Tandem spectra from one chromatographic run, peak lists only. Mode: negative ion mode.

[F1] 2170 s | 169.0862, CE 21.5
71.0487 0.087 | 83.0488 0.045 | 97.0644 0.046 | 123.0801 0.043 | 125.0594 0.099 | 125.0959 1.000 | 169.0863 0.540

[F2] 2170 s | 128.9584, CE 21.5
80.9583 0.216 | 85.0280 1.000 | 91.0979 0.236 | 101.0227 0.366

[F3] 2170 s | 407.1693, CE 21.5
52.9859 0.034 | 68.9942 0.072 | 84.0425 0.038 | 112.9842 1.000 | 148.9613 0.032 | 240.7924 0.038 | 387.9635 0.040

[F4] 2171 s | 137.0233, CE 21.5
71.0004 0.422 | 93.0331 0.868 | 93.0444 0.163 | 108.0201 0.198 | 137.0236 1.000

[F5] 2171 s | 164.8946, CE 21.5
93.0331 0.052 | 120.9683 0.024 | 121.0282 0.264 | 164.8954 1.000

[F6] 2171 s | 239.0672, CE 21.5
74.0421 0.033 | 102.9553 0.123 | 112.9846 0.071 | 129.8817 0.033 | 160.8402 0.036 | 163.8867 0.274 | 164.8948 0.295 | 170.9431 0.058 | 194.9533 0.031 | 195.1384 0.308 | 206.9419 0.850 | 223.0280 0.178 | 239.0673 1.000

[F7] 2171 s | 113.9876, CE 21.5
57.0330 0.035 | 59.0488 0.054 | 68.9943 1.000 | 69.9146 0.122 | 69.9976 0.856 | 113.9876 0.178

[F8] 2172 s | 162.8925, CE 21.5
58.0593 0.009 | 91.0209 0.015 | 118.9911 0.050 | 119.0490 0.036 | 140.8172 0.011 | 162.8926 1.000

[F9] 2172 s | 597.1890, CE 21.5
100.9320 0.172 | 112.9843 0.147 | 115.9194 0.381 | 158.9745 1.000

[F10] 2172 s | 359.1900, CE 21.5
68.9947 0.231 | 112.9843 0.819 | 219.9040 0.300 | 233.1662 1.000 | 295.1824 0.623

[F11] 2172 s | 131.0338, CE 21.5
85.0644 0.428 | 87.0437 1.000 | 113.9251 0.245 | 131.0340 0.432

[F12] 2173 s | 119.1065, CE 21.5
61.9867 1.000 | 100.9245 0.589

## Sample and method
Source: Solanum lycopersicum
Instrument: Thermo Q Exactive Plus Orbitrap
This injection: extract: isopropanol/chloroform/methanol lipid extraction; material: roots; method: C30 reversed phase, negative mode; strain: Moneymaker; treatment: hypoxia (48 h waterlogging); chromatography: Reversed phase; Thermo Accucore C30 (150 x 2.1mm,2.6um)
Study: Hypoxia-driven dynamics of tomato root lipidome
